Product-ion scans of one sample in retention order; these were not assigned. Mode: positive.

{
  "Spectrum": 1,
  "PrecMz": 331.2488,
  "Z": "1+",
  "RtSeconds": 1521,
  "m_z": [105.0723,133.0999,129.0657,145.0964,119.0865,107.0862,106.0757,132.0912,121.0630,107.0538,109.1015,109.0641,157.0943,190.1265,144.9134,135.1128,117.0715,115.0565,170.9531,131.0894,149.0883,122.1119],
  "I": [1.00,0.66,0.61,0.60,0.58,0.57,0.55,0.54,0.45,0.43,0.42,0.37,0.34,0.33,0.31,0.29,0.25,0.24,0.24,0.23,0.22,0.22]
}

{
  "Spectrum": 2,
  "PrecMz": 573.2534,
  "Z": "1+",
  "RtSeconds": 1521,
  "m_z": [573.2512,343.1377,501.2238,344.1366,271.1167,457.1975,387.1596,193.0711,325.1221,345.1461,344.0093,343.2581,140.0653,503.2308,429.1686,486.2183,345.0786,421.1592,485.1878,504.2415,344.6820,502.2396],
  "I": [1.00,0.40,0.14,0.14,0.04,0.02,0.02,0.02,0.02,0.02,0.02,0.02,0.02,0.02,0.02,0.02,0.01,0.01,0.01,0.01,0.01,0.01]
}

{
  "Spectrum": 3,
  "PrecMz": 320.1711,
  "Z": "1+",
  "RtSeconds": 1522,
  "m_z": [220.9173,188.8922,100.0471,145.1049,110.9555,301.9452,202.9004,100.0827,100.0164,265.0802,202.9299,203.0029,254.8071,143.0312,159.8506,300.2585,201.8250,216.1480,221.1848],
  "I": [1.00,0.46,0.40,0.18,0.17,0.15,0.12,0.12,0.11,0.09,0.08,0.08,0.06,0.05,0.05,0.05,0.04,0.04,0.04]
}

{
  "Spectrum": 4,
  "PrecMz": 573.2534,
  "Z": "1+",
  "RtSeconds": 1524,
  "m_z": [573.2528,343.1372,501.2382,344.1426,271.1158,502.2397,486.2018,382.8014,139.0366,529.2011,475.2354,298.0841,343.0461,408.8337,325.1194,346.3542,254.1142,485.1972,345.1451,226.1235],
  "I": [1.00,0.41,0.10,0.09,0.07,0.03,0.03,0.02,0.02,0.02,0.02,0.02,0.01,0.01,0.01,0.01,0.01,0.01,0.01,0.01]
}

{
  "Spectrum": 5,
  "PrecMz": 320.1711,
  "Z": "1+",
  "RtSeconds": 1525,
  "m_z": [100.0468,119.0872,138.0907,200.9415,138.1185,188.9244,119.1207,237.0070,188.8907,132.9838,163.1369,119.1487,262.9254,274.1917,234.9828,226.2708,248.1874],
  "I": [1.00,0.20,0.13,0.10,0.07,0.06,0.06,0.05,0.05,0.05,0.03,0.03,0.03,0.02,0.02,0.02,0.02]
}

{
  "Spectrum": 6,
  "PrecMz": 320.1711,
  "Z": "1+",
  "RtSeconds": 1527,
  "m_z": [202.9095,100.0499,157.1006,100.9326,152.9565,151.0740,152.8986,140.9565,120.9748,114.9741,140.9145,112.9720,125.0634,203.0387,309.2684,109.0903,304.2218,151.8350,180.8724,116.8405,259.1165,140.0226],
  "I": [1.00,0.61,0.59,0.58,0.37,0.34,0.27,0.26,0.22,0.17,0.14,0.14,0.12,0.10,0.09,0.09,0.08,0.07,0.07,0.07,0.06,0.06]
}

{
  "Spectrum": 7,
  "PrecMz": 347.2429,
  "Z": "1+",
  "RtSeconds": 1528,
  "m_z": [119.0849,139.1096,149.0906,123.1147,108.0890,109.0969,107.0893,121.1014,105.0706,224.8714,122.1057,117.0688,147.1094,248.1752,157.1097,152.8931,121.0620,115.0580,145.0947,180.9246,133.1042,183.1087],
  "I": [1.00,0.78,0.78,0.68,0.66,0.65,0.63,0.60,0.57,0.50,0.49,0.45,0.44,0.41,0.40,0.36,0.35,0.29,0.29,0.27,0.24,0.21]
}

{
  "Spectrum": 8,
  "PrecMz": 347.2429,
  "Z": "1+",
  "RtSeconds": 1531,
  "m_z": [122.1000,133.0923,224.9378,131.0867,119.0879,144.9179,188.9092,117.0689,160.1211,109.0948,153.1252,107.0837,189.9975,129.0695,125.0942,115.0346,243.0530,171.0798,146.1007,121.0992,153.0759,189.8764],
  "I": [1.00,0.89,0.82,0.80,0.79,0.62,0.59,0.54,0.51,0.50,0.47,0.42,0.35,0.34,0.34,0.34,0.31,0.30,0.27,0.27,0.25,0.24]
}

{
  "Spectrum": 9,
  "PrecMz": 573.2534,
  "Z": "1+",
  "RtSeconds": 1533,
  "m_z": [573.2534,343.1394,501.2305,344.1426,253.1064,271.1115,485.2116,503.2322,315.1290,191.1483,395.1819,345.1550,121.0666,344.0854,413.1736,324.9043,290.9138,167.0841,502.2332,272.0907,344.8830,487.1972],
  "I": [1.00,0.31,0.11,0.10,0.07,0.05,0.03,0.02,0.02,0.01,0.01,0.01,0.01,0.01,0.01,0.01,0.01,0.01,0.01,0.01,0.01,0.01]
}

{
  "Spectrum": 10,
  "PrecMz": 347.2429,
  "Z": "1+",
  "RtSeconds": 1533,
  "m_z": [105.0718,121.1032,107.0821,107.0481,131.0861,206.1151,223.1035,109.0954,109.0641,147.0777,107.1164,152.9002,128.8717,159.8783,143.0245,143.0456,232.8741,159.1095,214.8527,268.8184,143.0826,191.0801],
  "I": [1.00,0.82,0.81,0.56,0.38,0.30,0.29,0.24,0.20,0.20,0.20,0.18,0.18,0.17,0.16,0.14,0.13,0.12,0.12,0.11,0.11,0.11]
}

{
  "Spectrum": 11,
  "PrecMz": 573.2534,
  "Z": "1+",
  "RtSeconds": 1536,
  "m_z": [573.2519,343.1349,501.2304,271.1095,344.1428,502.2318,109.0647,140.0648,485.1812,325.1114,555.1893,503.5277,503.2177,369.0463,502.0175,340.8771,415.1804,501.3409,361.2249,192.9785,348.2197,223.0957],
  "I": [1.00,0.23,0.14,0.09,0.06,0.04,0.03,0.03,0.02,0.02,0.02,0.01,0.01,0.01,0.01,0.01,0.01,0.01,0.01,0.01,0.01,0.01]
}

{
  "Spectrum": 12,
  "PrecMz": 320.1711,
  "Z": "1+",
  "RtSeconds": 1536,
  "m_z": [100.0498,177.9984,122.9785,202.9151,173.1267,168.0527,107.0834,124.9554,199.0857,142.9226,100.0883,121.0556,127.0411,248.0687,180.9260,192.7930,301.9804,113.0549],
  "I": [1.00,0.49,0.41,0.37,0.29,0.27,0.22,0.17,0.15,0.12,0.11,0.11,0.08,0.06,0.05,0.05,0.04,0.04]
}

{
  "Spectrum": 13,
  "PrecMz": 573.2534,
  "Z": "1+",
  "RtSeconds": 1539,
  "m_z": [573.2507,343.1348,501.2319,344.1414,502.2368,369.1517,253.1051,517.1954,271.1098,289.1180,167.0318,114.0623,387.7793,272.1237,257.1045,227.0848,344.6778,349.1153,485.1811,501.8135,476.1888,325.1244],
  "I": [1.00,0.36,0.15,0.08,0.08,0.03,0.03,0.03,0.02,0.02,0.02,0.02,0.02,0.02,0.02,0.02,0.01,0.01,0.01,0.01,0.01,0.01]
}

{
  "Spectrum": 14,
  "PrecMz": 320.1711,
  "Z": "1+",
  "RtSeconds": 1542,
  "m_z": [100.0477,176.8882,152.9493,153.9148,107.0853,125.0570,260.9040,134.9522,164.0964,105.0678,140.0105,182.9151,137.1479,215.8669,121.1030,202.9135,160.9423,286.8088,100.9258,160.9070,146.9075,135.9477],
  "I": [1.00,0.48,0.36,0.35,0.30,0.27,0.25,0.18,0.17,0.14,0.11,0.09,0.08,0.08,0.08,0.07,0.07,0.07,0.07,0.06,0.06,0.06]
}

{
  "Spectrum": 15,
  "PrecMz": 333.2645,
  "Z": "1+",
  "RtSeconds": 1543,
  "m_z": [105.0664,134.0859,162.9052,109.1038,121.0975,131.0867,130.0715,136.1165,256.8380,234.8882,104.0968,132.0416,170.9258,119.0799,107.0857,123.1143,154.0764,111.0504,153.0698,172.0297,120.9608,123.1482],
  "I": [1.00,0.57,0.56,0.50,0.49,0.48,0.47,0.40,0.37,0.31,0.29,0.26,0.24,0.24,0.22,0.21,0.15,0.15,0.13,0.13,0.12,0.12]
}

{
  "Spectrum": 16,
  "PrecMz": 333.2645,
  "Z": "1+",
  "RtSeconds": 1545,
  "m_z": [119.0865,109.1036,220.9141,107.0848,146.1031,105.0679,127.1140,219.9066,136.1200,110.1029,180.9108,123.0878,118.0751,109.0591,197.9753,311.6728,135.1174,220.9643,119.1233,174.0497,151.0787,214.8600],
  "I": [1.00,0.78,0.66,0.62,0.57,0.56,0.48,0.30,0.27,0.23,0.23,0.21,0.19,0.18,0.15,0.15,0.15,0.14,0.14,0.13,0.12,0.12]
}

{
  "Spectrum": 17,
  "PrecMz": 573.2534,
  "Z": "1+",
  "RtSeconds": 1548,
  "m_z": [573.2529,343.1335,501.2258,325.1116,502.2254,355.1240,344.1514,485.1953,176.1126,271.1125,253.0962,223.0920,103.0434,343.9616,491.0995,531.2283,568.3250,488.7424,343.2498,429.2054,182.0520,343.9276],
  "I": [1.00,0.36,0.15,0.04,0.03,0.03,0.02,0.02,0.02,0.02,0.02,0.02,0.02,0.02,0.01,0.01,0.01,0.01,0.01,0.01,0.01,0.01]
}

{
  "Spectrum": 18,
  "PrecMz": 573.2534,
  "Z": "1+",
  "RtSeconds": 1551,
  "m_z": [573.2504,343.1349,501.2318,271.1176,502.2412,159.0744,325.1251,458.1994,487.2148,533.1826,344.1372,326.1229,345.1046,459.2038,485.1970,347.1870,344.1744,518.1737,272.1267,253.1009,476.2283,503.2673],
  "I": [1.00,0.35,0.17,0.06,0.03,0.03,0.03,0.02,0.02,0.02,0.02,0.02,0.01,0.01,0.01,0.01,0.01,0.01,0.01,0.01,0.01,0.01]
}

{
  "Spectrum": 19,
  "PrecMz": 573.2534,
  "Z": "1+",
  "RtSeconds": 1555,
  "m_z": [573.2507,343.1376,344.1381,501.2292,271.1159,485.1907,502.2403,413.1884,253.1112,100.0434,148.1494,123.0383,343.2283,289.1243,270.9653,457.1885,461.0416,271.8793,503.5009,345.3738,277.1367,330.0082],
  "I": [1.00,0.38,0.12,0.09,0.05,0.04,0.04,0.03,0.03,0.02,0.02,0.02,0.02,0.02,0.02,0.02,0.01,0.01,0.01,0.01,0.01,0.01]
}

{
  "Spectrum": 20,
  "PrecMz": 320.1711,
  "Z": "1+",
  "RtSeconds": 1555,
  "m_z": [100.0476,202.9031,180.9776,184.9155,101.0443,243.1102,125.0612,194.0554,203.9398,256.8387,181.0143,131.0799,116.9790,115.0792,236.9290,188.9312,188.9067,192.1019,203.0835,134.9968,154.1588,209.9152],
  "I": [1.00,0.64,0.33,0.30,0.21,0.18,0.18,0.15,0.15,0.12,0.09,0.08,0.07,0.07,0.07,0.06,0.05,0.05,0.04,0.04,0.04,0.03]
}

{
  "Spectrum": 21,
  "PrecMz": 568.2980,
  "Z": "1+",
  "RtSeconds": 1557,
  "m_z": [100.0477,101.0492,143.0688,175.0829,117.0547,325.1117,278.1120,199.1150,171.0619,113.0588,214.0551],
  "I": [1.00,0.24,0.22,0.08,0.03,0.03,0.03,0.03,0.02,0.02,0.02]
}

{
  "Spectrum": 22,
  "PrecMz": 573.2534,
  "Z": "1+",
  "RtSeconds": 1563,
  "m_z": [573.2529,343.1390,501.2328,344.1390,271.1194,419.0828,345.1533,253.0979,485.1996,100.0468,289.1326,540.2176,317.0497,475.3328,272.1104,166.0579,430.1664,445.1977,325.1293,486.2079,375.1450,502.2422],
  "I": [1.00,0.29,0.21,0.06,0.04,0.03,0.03,0.02,0.02,0.02,0.02,0.02,0.02,0.02,0.02,0.01,0.01,0.01,0.01,0.01,0.01,0.01]
}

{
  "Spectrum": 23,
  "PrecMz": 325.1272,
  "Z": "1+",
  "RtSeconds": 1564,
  "m_z": [146.9193,137.0241,145.0992,123.0854,222.9143,220.8803,160.8893,129.9531,178.9197,153.0351,159.1022,170.0854,111.9902,215.0249,189.0408,129.9865,170.1950,202.9082,147.0088,230.8558,104.0675,311.9713],
  "I": [1.00,0.90,0.50,0.36,0.31,0.25,0.22,0.19,0.19,0.17,0.17,0.15,0.11,0.11,0.09,0.08,0.07,0.07,0.06,0.06,0.06,0.06]
}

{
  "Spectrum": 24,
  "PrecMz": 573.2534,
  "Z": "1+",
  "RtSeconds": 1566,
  "m_z": [573.2493,343.1315,501.2413,344.1360,485.2039,271.1052,457.1504,495.1196,140.0643,345.1338,383.7810,320.9692,502.5332,343.3951,458.1479,316.8885,343.9135,343.7424,503.2181,343.2642,163.1170,502.2570],
  "I": [1.00,0.34,0.10,0.05,0.04,0.04,0.03,0.02,0.02,0.01,0.01,0.01,0.01,0.01,0.01,0.01,0.01,0.01,0.01,0.01,0.01,0.01]
}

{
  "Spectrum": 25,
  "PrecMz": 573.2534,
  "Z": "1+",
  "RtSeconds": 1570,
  "m_z": [573.2549,343.1380,502.2380,501.2269,271.1147,235.0906,485.2026,351.8890,241.1028,181.0454,154.0614,503.2171,325.1285,503.8024,334.9160,413.1640,253.1042,141.0745,326.1161,270.9959,212.0611,344.1456],
  "I": [1.00,0.37,0.11,0.07,0.05,0.04,0.04,0.04,0.03,0.03,0.03,0.03,0.02,0.02,0.02,0.02,0.02,0.02,0.01,0.01,0.01,0.01]
}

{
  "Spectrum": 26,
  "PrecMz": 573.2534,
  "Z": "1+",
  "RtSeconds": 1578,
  "m_z": [573.2507,343.1362,501.2309,271.1151,344.1346,272.1307,476.2051,353.8293,506.2258,485.1802,100.0465,362.7716,325.1134,140.0679,195.0693,293.0368,367.0821,293.1718,382.9919,253.1062,289.1627,571.3494],
  "I": [1.00,0.23,0.18,0.08,0.04,0.04,0.04,0.03,0.03,0.03,0.03,0.03,0.02,0.02,0.01,0.01,0.01,0.01,0.01,0.01,0.01,0.01]
}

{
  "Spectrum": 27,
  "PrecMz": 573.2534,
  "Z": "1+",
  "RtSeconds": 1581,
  "m_z": [573.2510,343.1380,501.2321,344.1352,271.1134,485.2004,502.2297,123.0372,390.1219,285.1244,325.1274,330.8026,294.8928,380.7585,344.3044,344.2014,281.1511,502.0305,456.2203,344.8586,486.1989,502.3045],
  "I": [1.00,0.31,0.16,0.11,0.06,0.06,0.05,0.04,0.04,0.02,0.02,0.02,0.02,0.02,0.02,0.01,0.01,0.01,0.01,0.01,0.01,0.01]
}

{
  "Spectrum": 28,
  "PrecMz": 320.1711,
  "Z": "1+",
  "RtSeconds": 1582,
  "m_z": [100.0477,125.0556,101.0566,184.9080,107.0706,100.9903,140.9190,136.0825,210.0582,105.0881,232.1159,116.9965,202.9086,127.0431,110.9814,161.8888,196.8569,262.9003,203.2072,100.1280,140.9981,102.0795],
  "I": [1.00,0.89,0.34,0.29,0.23,0.21,0.13,0.13,0.13,0.13,0.13,0.10,0.10,0.10,0.08,0.08,0.07,0.06,0.06,0.05,0.05,0.05]
}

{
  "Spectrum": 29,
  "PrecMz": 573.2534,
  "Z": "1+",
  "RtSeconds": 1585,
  "m_z": [573.2536,343.1335,501.2258,271.1179,502.2368,325.1283,503.2293,457.2038,485.2043,247.0944,100.0473,430.2097,344.1583,371.0577,320.1004,151.0340,421.1584,344.7900,270.9966,241.8819,101.0702,289.1306],
  "I": [1.00,0.26,0.18,0.08,0.05,0.04,0.02,0.02,0.02,0.02,0.02,0.02,0.02,0.02,0.01,0.01,0.01,0.01,0.01,0.01,0.01,0.01]
}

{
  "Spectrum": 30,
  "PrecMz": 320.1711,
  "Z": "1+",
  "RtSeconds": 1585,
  "m_z": [100.0470,210.9985,103.9525,123.0814,174.9102,100.0936,125.0576,116.8728,197.8596,222.2496,154.9332,217.8521,120.9633,136.9339,212.9081,202.9127,299.8657,256.8167,184.8945,156.9312,257.8541,270.1381],
  "I": [1.00,0.43,0.28,0.24,0.22,0.21,0.20,0.17,0.17,0.16,0.16,0.13,0.13,0.11,0.09,0.09,0.09,0.09,0.09,0.07,0.05,0.05]
}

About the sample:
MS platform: 6530 QTOF
Run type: blank
Study: sildenafil 5 species in vitro 4 hours data.
